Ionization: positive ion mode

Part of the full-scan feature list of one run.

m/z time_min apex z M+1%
567.575 16.96 2.1e1 - -
799.659 16.96 5.1e0 - -
303.309 16.97 2.3e1 - -
149.025 16.97 1.6e1 - -
352.336 16.97 1.0e1 - -
273.174 16.98 3.8e1 - -
393.315 16.98 2.7e1 - -
510.503 16.98 1.8e1 - -
361.342 16.98 8.1e0 - -
338.874 16.99 3.4e1 - -
360.329 16.99 3.4e1 - -
596.627 16.99 2.8e1 - -
374.316 16.99 2.2e1 - -
508.489 16.99 1.9e1 - -
339.020 16.99 1.1e1 - -
600.546 17.00 1.6e1 - -
487.373 17.00 1.6e1 - -
136.023 17.00 1.2e1 - -
663.662 17.01 2.5e1 - -
338.079 17.01 1.8e1 - -
711.690 17.01 1.6e1 - -
215.132 17.02 1.4e1 - -
637.641 17.03 2.8e1 - -
674.648 17.04 2.8e1 - -
538.527 17.04 2.5e1 - -
714.678 17.04 2.0e1 - -
301.157 17.04 1.1e1 - -
661.635 17.05 3.6e1 - -
650.665 17.05 3.2e1 - -
656.621 17.05 2.7e1 - -
147.934 17.05 1.6e1 - -
124.088 17.05 1.4e1 - -
723.752 17.05 1.2e1 - -
304.981 17.05 1.0e1 - -
645.597 17.06 3.5e1 - -
391.294 17.06 3.1e1 - -
588.556 17.06 2.9e1 - -
649.646 17.06 2.8e1 - -
548.528 17.06 2.6e1 - -
673.647 17.06 2.5e1 - -
670.622 17.06 2.3e1 - -
626.566 17.06 1.9e1 - -
535.504 17.06 1.9e1 - -
354.287 17.06 6.1e0 - -
649.659 17.06 2.8e1 - -
615.547 17.06 2.7e1 - -
748.717 17.06 1.5e1 - -
215.126 17.07 1.8e1 - -
149.027 17.07 1.2e1 - -
678.685 17.08 3.3e1 - -
419.326 17.08 2.4e1 - -
569.594 17.08 1.6e1 - -
572.536 17.08 1.5e1 - -
326.888 17.08 1.1e1 - -
465.409 17.08 8.1e0 - -
605.574 17.09 3.2e1 - -
567.560 17.09 2.1e1 - -
556.594 17.09 1.6e1 - -
630.600 17.10 3.6e1 - -
747.538 17.10 3.5e1 - -
702.684 17.10 3.0e1 - -
553.555 17.10 2.4e1 - -
217.105 17.10 2.0e1 - -
102.097 17.10 1.7e1 - -
693.721 17.10 1.2e1 - -
576.549 17.11 3.7e1 - -
700.676 17.11 2.1e1 - -
557.492 17.11 2.0e1 - -
603.569 17.12 2.8e1 - -
537.527 17.12 2.0e1 - -
265.969 17.12 1.9e1 - -
321.327 17.12 1.4e1 - -
601.550 17.12 3.5e1 - -
645.611 17.12 2.9e1 - -
643.591 17.12 2.4e1 - -
718.711 17.12 1.9e1 - -
723.669 17.12 1.7e1 - -
250.179 17.12 1.4e1 - -
173.085 17.12 7.1e0 - -
692.692 17.13 3.7e1 - -
553.549 17.13 2.7e1 - -
561.528 17.13 2.4e1 - -
698.650 17.13 2.4e1 - -
574.558 17.13 2.3e1 - -
587.538 17.13 2.2e1 - -
598.530 17.13 1.6e1 - -
625.666 17.13 1.5e1 - -
359.244 17.13 1.1e1 - -
499.512 17.13 8.1e0 - -
579.558 17.14 3.8e1 - -
567.569 17.14 3.1e1 - -
494.472 17.14 1.7e1 - -
591.565 17.15 3.5e1 - -
674.655 17.15 3.4e1 - -
658.639 17.15 3.2e1 - -
399.315 17.15 3.0e1 - -
688.660 17.15 3.0e1 - -
540.565 17.15 2.8e1 - -
699.231 17.15 1.3e1 - -
633.612 17.16 3.6e1 - -
705.660 17.16 2.1e1 - -
537.535 17.16 1.8e1 - -
575.421 17.16 1.6e1 - -
550.540 17.17 3.7e1 - -
419.326 17.17 3.6e1 - -
690.680 17.17 3.4e1 - -
669.614 17.17 2.3e1 - -
533.496 17.17 2.1e1 - -
532.488 17.17 1.6e1 - -
105.960 17.17 1.1e1 - -
385.322 17.17 9.5e0 - -
182.195 17.17 4.1e1 - -
524.520 17.17 3.3e1 - -
661.645 17.17 2.2e1 - -
740.699 17.17 1.3e1 - -
149.931 17.17 1.0e1 - -
672.641 17.18 3.4e1 - -
539.530 17.18 3.0e1 - -
559.518 17.18 2.5e1 - -
663.660 17.19 4.0e1 - -
631.593 17.19 2.9e1 - -
688.673 17.19 2.7e1 - -
523.498 17.19 2.3e1 - -
539.536 17.19 2.1e1 - -
520.486 17.19 1.7e1 - -
112.090 17.19 1.4e1 - -
149.023 17.19 1.1e1 - -
484.498 17.19 9.1e0 - -
647.622 17.20 3.4e1 - -
538.544 17.20 3.3e1 - -
579.572 17.20 3.1e1 - -
534.509 17.20 2.9e1 - -
158.971 17.20 2.4e1 - -
660.641 17.21 4.1e1 - -
642.601 17.21 3.1e1 - -
659.632 17.21 2.7e1 - -
655.601 17.21 2.1e1 - -
727.689 17.21 8.1e0 - -
615.555 17.22 3.5e1 - -
575.417 17.22 2.4e1 - -
561.514 17.22 2.3e1 - -
626.640 17.23 2.3e1 - -
486.498 17.23 1.4e1 - -
541.568 17.23 1.2e1 - -
635.625 17.23 4.1e1 - -
217.108 17.23 2.9e1 - -
601.560 17.23 2.7e1 - -
584.586 17.23 2.4e1 - -
525.517 17.23 2.0e1 - -
391.291 17.23 1.9e1 - -
570.601 17.23 1.7e1 - -
543.477 17.23 1.0e1 - -
630.604 17.24 4.1e1 - -
540.553 17.24 3.4e1 - -
567.571 17.24 3.3e1 - -
355.294 17.24 3.2e1 - -
676.685 17.24 3.0e1 - -
556.577 17.24 1.8e1 - -
506.505 17.24 1.1e1 - -
171.151 17.24 9.2e0 - -
436.398 17.25 7.1e0 - -
605.579 17.26 3.8e1 - -
570.494 17.26 2.8e1 - -
643.620 17.26 2.7e1 - -
603.559 17.26 2.6e1 - -
600.548 17.26 2.3e1 - -
112.016 17.26 6.1e0 - -
647.636 17.27 3.2e1 - -
631.603 17.27 3.2e1 - -
602.571 17.27 3.0e1 - -
560.524 17.27 2.9e1 - -
215.134 17.27 1.8e1 - -
147.936 17.27 1.4e1 - -
469.935 17.27 6.1e0 - -
538.535 17.28 3.6e1 - -
661.648 17.28 2.9e1 - -
112.088 17.28 1.1e1 - -
698.655 17.28 2.0e1 - -
556.585 17.28 2.0e1 - -
559.490 17.28 1.8e1 - -
633.626 17.29 3.9e1 - -
648.646 17.29 3.9e1 - -
554.571 17.29 3.6e1 - -
628.586 17.29 3.0e1 - -
136.023 17.29 1.2e1 - -
775.721 17.29 9.1e0 - -
111.021 17.29 9.1e0 - -
182.196 17.30 3.5e1 - -
619.598 17.30 3.4e1 - -
355.286 17.30 2.0e1 - -
517.444 17.30 1.5e1 - -
753.700 17.30 9.1e0 - -
645.600 17.31 2.7e1 - -
722.710 17.31 2.4e1 - -
611.519 17.31 1.2e1 - -
609.613 17.32 3.1e1 - -
265.972 17.32 2.5e1 - -
655.603 17.32 2.4e1 - -
547.499 17.32 2.3e1 - -
621.434 17.32 1.7e1 - -
